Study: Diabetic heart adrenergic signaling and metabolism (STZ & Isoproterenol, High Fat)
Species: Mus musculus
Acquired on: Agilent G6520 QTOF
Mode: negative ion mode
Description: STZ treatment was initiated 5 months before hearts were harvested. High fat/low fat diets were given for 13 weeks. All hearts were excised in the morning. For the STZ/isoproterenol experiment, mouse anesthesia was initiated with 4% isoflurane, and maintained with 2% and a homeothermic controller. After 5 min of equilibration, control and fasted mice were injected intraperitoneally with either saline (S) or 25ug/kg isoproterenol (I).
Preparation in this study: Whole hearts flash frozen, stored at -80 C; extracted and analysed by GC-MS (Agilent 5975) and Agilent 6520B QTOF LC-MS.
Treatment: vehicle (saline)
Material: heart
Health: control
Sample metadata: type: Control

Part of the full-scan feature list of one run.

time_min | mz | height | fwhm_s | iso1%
2.01 | 430.851 | 4.6e3 | 13 | -
2.02 | 279.219 | 6.4e4 | 17 | 22
2.02 | 309.208 | 2.1e4 | 16 | 24
2.06 | 428.854 | 5.4e3 | 14 | -
2.07 | 121.032 | 2.0e4 | 14 | 7
2.07 | 193.060 | 5.9e3 | 18 | -
2.09 | 336.311 | 6.3e4 | 11 | 26
2.09 | 405.138 | 9.2e3 | 14 | 38
2.09 | 253.203 | 7.6e3 | 10 | 22
2.09 | 646.587 | 4.9e3 | 11 | 54
2.11 | 281.234 | 9.4e4 | 15 | 20
2.11 | 255.219 | 7.0e4 | 14 | 18
2.11 | 283.249 | 2.2e4 | 17 | 20
2.11 | 303.217 | 1.2e4 | 13 | 21
2.11 | 329.236 | 1.1e4 | 13 | 30
2.11 | 285.208 | 9.6e3 | 11 | 26
2.11 | 305.233 | 7.3e3 | 16 | 25
2.11 | 331.249 | 6.5e3 | 14 | -
2.11 | 461.339 | 6.1e3 | 9 | 41
2.11 | 311.277 | 5.5e3 | 15 | 22
2.12 | 223.016 | 2.2e4 | 8 | 21
2.12 | 239.047 | 2.2e4 | 7 | 17
2.12 | 165.032 | 1.4e4 | 9 | -
2.12 | 725.507 | 1.0e4 | 5 | 55
2.12 | 297.033 | 6.9e3 | 10 | 27
2.12 | 641.545 | 6.3e3 | 11 | -
2.12 | 401.307 | 6.0e3 | 6 | -
2.16 | 766.510 | 1.4e5 | 9 | 48
2.16 | 774.514 | 1.2e5 | 10 | 49
2.16 | 626.503 | 3.1e4 | 6 | -
2.16 | 790.512 | 2.0e4 | 10 | 54
2.16 | 792.525 | 1.4e4 | 12 | 48
2.16 | 796.532 | 8.2e3 | 12 | 48
2.16 | 848.568 | 4.7e3 | 8 | 55
2.17 | 822.547 | 3.2e4 | 12 | 52
2.17 | 391.242 | 9.3e3 | 10 | 26
2.17 | 393.252 | 6.2e3 | 10 | -
2.17 | 389.229 | 5.8e3 | 7 | -
2.19 | 703.479 | 4.3e4 | 8 | 45
2.19 | 677.485 | 3.1e4 | 6 | 50
2.19 | 421.285 | 5.1e3 | 9 | 29
2.19 | 672.561 | 4.9e3 | 16 | -
2.21 | 1165.219 | 4.6e4 | 11 | 77
2.21 | 679.489 | 4.0e4 | 13 | 45
2.21 | 1163.220 | 3.1e4 | 11 | 109
2.21 | 513.313 | 9.2e3 | 8 | 35
2.21 | 632.473 | 5.4e3 | 13 | 31
2.21 | 279.029 | 5.3e3 | 14 | -
2.22 | 629.461 | 6.1e4 | 10 | 37
2.22 | 707.503 | 6.7e3 | 14 | 47
2.24 | 627.452 | 7.3e4 | 8 | 42
2.24 | 682.562 | 5.4e4 | 15 | 50
2.24 | 671.562 | 5.4e3 | 15 | -
2.26 | 729.494 | 4.5e3 | 13 | 52
2.29 | 653.466 | 2.0e5 | 10 | 42
2.29 | 958.936 | 2.8e4 | 15 | 17
2.29 | 119.028 | 1.5e4 | 36 | -
2.31 | 655.473 | 1.3e5 | 10 | -
2.31 | 684.568 | 3.2e4 | 15 | 44
2.31 | 670.561 | 1.1e4 | 15 | -
2.32 | 656.537 | 9.1e4 | 13 | -
2.32 | 657.526 | 4.1e4 | 8 | -
2.32 | 658.543 | 3.6e4 | 13 | 40
2.32 | 614.503 | 1.8e4 | 11 | 42
2.32 | 134.885 | 8.5e3 | 11 | -
2.34 | 955.938 | 4.4e5 | 15 | 20
2.34 | 982.955 | 2.1e4 | 16 | 22
2.34 | 642.532 | 1.6e4 | 12 | 47
2.34 | 640.518 | 1.0e4 | 10 | -
2.34 | 116.920 | 6.1e3 | 14 | -
2.34 | 641.530 | 6.1e3 | 10 | -
2.34 | 709.914 | 5.7e3 | 16 | 21
2.35 | 441.113 | 2.5e4 | 10 | 30
2.35 | 211.067 | 7.3e3 | 6 | 16
2.35 | 93.028 | 4.7e3 | 9 | -
2.35 | 668.548 | 4.5e3 | 16 | -
2.37 | 264.146 | 3.7e4 | 6 | 17
2.37 | 313.082 | 2.5e4 | 5 | -
2.37 | 315.080 | 9.7e3 | 5 | -
2.37 | 355.094 | 6.4e3 | 4 | -
2.39 | 530.279 | 1.1e5 | 10 | 26
2.39 | 1169.597 | 1.2e4 | 5 | -
2.39 | 277.107 | 9.9e3 | 6 | -
2.39 | 1125.631 | 8.9e3 | 8 | 46
2.40 | 552.288 | 7.3e4 | 7 | 34
2.40 | 481.216 | 3.2e4 | 6 | 27
2.40 | 121.032 | 2.6e4 | 4 | -
2.40 | 598.293 | 2.3e4 | 6 | 33
2.40 | 528.284 | 1.3e4 | 7 | 32
2.40 | 327.217 | 1.2e4 | 6 | 21
2.40 | 513.204 | 1.1e4 | 5 | -
2.40 | 1097.601 | 1.0e4 | 7 | 63
2.40 | 1193.635 | 7.6e3 | 4 | 64
2.40 | 303.217 | 6.9e3 | 5 | 23
2.40 | 483.230 | 5.9e3 | 8 | 37
2.40 | 1048.533 | 5.1e3 | 4 | -
2.42 | 626.321 | 4.7e5 | 6 | 35
2.42 | 580.331 | 1.1e5 | 5 | 30
2.42 | 504.287 | 2.0e4 | 7 | 28
2.42 | 433.216 | 1.6e4 | 7 | 24
